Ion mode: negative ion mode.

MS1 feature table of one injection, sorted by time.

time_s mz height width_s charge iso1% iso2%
1098 455.778 9.1e0 8 - - -
1099 186.889 1.0e1 16 - - -
1101 243.816 9.9e0 12 - - -
1101 551.632 9.1e0 6 - - -
1102 566.637 1.5e1 6 - - -
1102 446.755 8.1e0 10 - - -
1103 508.626 9.1e0 8 - - -
1104 184.892 1.1e1 14 - - -
1106 218.829 1.2e1 6 - - -
1106 683.586 1.2e1 7 - - -
1106 459.771 9.1e0 7 - - -
1106 187.893 9.1e0 21 - - -
1106 506.625 9.1e0 8 - - -
1106 235.928 8.2e0 12 - - -
1108 148.903 1.2e1 7 - - -
1108 416.761 7.7e0 7 - - -
1109 256.825 1.1e1 9 - - -
1111 646.595 9.1e0 9 - - -
1112 103.919 1.0e1 14 - - -
1112 605.613 9.1e0 12 - - -
1112 606.637 6.1e0 9 - - -
1113 249.814 1.4e1 14 - - -
1113 446.685 1.2e1 6 - - -
1113 214.826 9.1e0 10 - - -
1114 148.900 1.3e1 7 - - -
1114 422.767 1.3e1 8 - - -
1114 595.592 1.2e1 9 - - -
1115 298.788 1.2e1 11 - - -
1115 469.800 8.1e0 11 - - -
1116 148.904 1.3e1 9 - - -
1116 433.680 1.1e1 12 - - -
1116 399.722 8.1e0 13 - - -
1117 189.892 9.1e0 7 - - -
1117 504.614 8.3e0 11 - - -
1117 245.818 7.1e0 16 - - -
1118 531.725 1.1e1 10 - - -
1119 445.677 9.1e0 7 - - -
1120 140.899 1.4e1 29 - - -
1120 446.697 1.3e1 10 - - -
1123 190.888 1.5e1 10 - - -
1123 184.894 1.1e1 11 - - -
1124 357.715 7.7e0 10 - - -
1125 445.685 1.3e1 4 - - -
1125 599.646 5.1e0 7 - - -
1126 261.827 1.2e1 18 - - -
1126 298.796 1.1e1 7 - - -
1126 393.834 1.1e1 10 - - -
1126 418.801 8.8e0 10 - - -
1126 520.653 5.0e0 5 - - -
1127 259.833 1.1e1 9 - - -
1127 542.744 9.1e0 13 - - -
1127 215.830 8.1e0 8 - - -
1127 256.835 6.1e0 9 - - -
1127 322.771 5.1e0 5 - - -
1128 214.827 1.2e1 8 - - -
1128 535.730 9.1e0 8 - - -
1128 142.904 8.8e0 10 - - -
1128 653.663 7.1e0 9 - - -
1129 525.681 1.1e1 7 - - -
1129 239.900 9.1e0 12 - - -
1129 784.568 4.1e0 11 - - -
1130 566.718 6.1e0 7 - - -
1130 458.668 5.1e0 7 - - -
1131 231.816 6.1e0 9 - - -
1131 381.735 5.1e0 9 - - -
1132 142.896 9.1e0 10 - - -
1132 258.823 7.1e0 8 - - -
1132 350.870 7.1e0 11 - - -
1132 213.835 5.1e0 10 - - -
1132 316.865 5.1e0 7 - - -
1132 491.742 5.1e0 10 - - -
1133 218.828 1.4e1 15 - - -
1133 452.727 1.0e1 3 - - -
1133 629.619 5.1e0 10 - - -
1134 358.736 9.1e0 8 - - -
1134 484.710 7.1e0 7 - - -
1134 237.870 6.1e0 5 - - -
1134 600.570 4.1e0 10 - - -
1134 290.760 4.1e0 7 - - -
1136 240.874 1.2e1 12 - - -
1136 450.669 9.1e0 4 - - -
1137 320.769 9.1e0 7 - - -
1137 216.825 9.1e0 10 - - -
1137 406.719 6.1e0 7 - - -
1137 187.888 5.1e0 5 - - -
1138 306.876 1.0e1 8 - - -
1138 608.615 3.0e0 9 - - -
1139 574.697 6.1e0 6 - - -
1140 188.893 8.1e0 14 - - -
1140 347.798 3.0e0 8 - - -
1141 524.647 5.8e0 8 - - -
1142 393.840 1.2e1 6 - - -
1142 457.782 1.1e1 7 - - -
1142 492.745 8.1e0 14 - - -
1142 644.624 5.1e0 7 - - -
1142 682.496 4.1e0 9 - - -
1143 190.929 7.3e0 9 - - -
1143 115.919 7.1e0 6 - - -
1144 592.593 5.1e0 7 - - -
1145 363.726 1.3e1 11 - - -
1145 306.883 9.1e0 6 - - -
1145 626.630 5.1e0 7 - - -
1145 419.764 5.1e0 7 - - -
1146 305.873 1.1e1 9 - - -
1147 352.860 1.3e1 8 - - -
1147 360.728 1.1e1 8 - - -
1148 681.615 4.8e0 5 - - -
1148 634.636 4.1e0 6 - - -
1149 297.809 6.9e0 8 - - -
1151 143.902 1.0e1 7 - - -
1151 245.817 6.1e0 8 - - -
1151 521.677 4.1e0 5 - - -
1152 216.833 1.3e1 6 - - -
1153 391.835 1.4e1 6 - - -
1154 146.940 1.1e1 6 - - -
1154 258.827 7.7e0 7 - - -
1154 432.674 5.1e0 13 - - -
1155 256.837 9.3e0 11 - - -
1156 448.698 1.0e1 8 - - -
1157 143.899 1.3e1 11 - - -
1158 390.832 1.2e1 10 - - -
1159 188.891 8.1e0 6 - - -
1159 249.819 6.1e0 7 - - -
1159 192.890 5.1e0 7 - - -
1160 316.872 9.1e0 12 - - -
1162 676.596 9.1e0 4 - - -
1163 359.722 1.0e1 6 - - -
1163 142.896 7.4e0 11 - - -
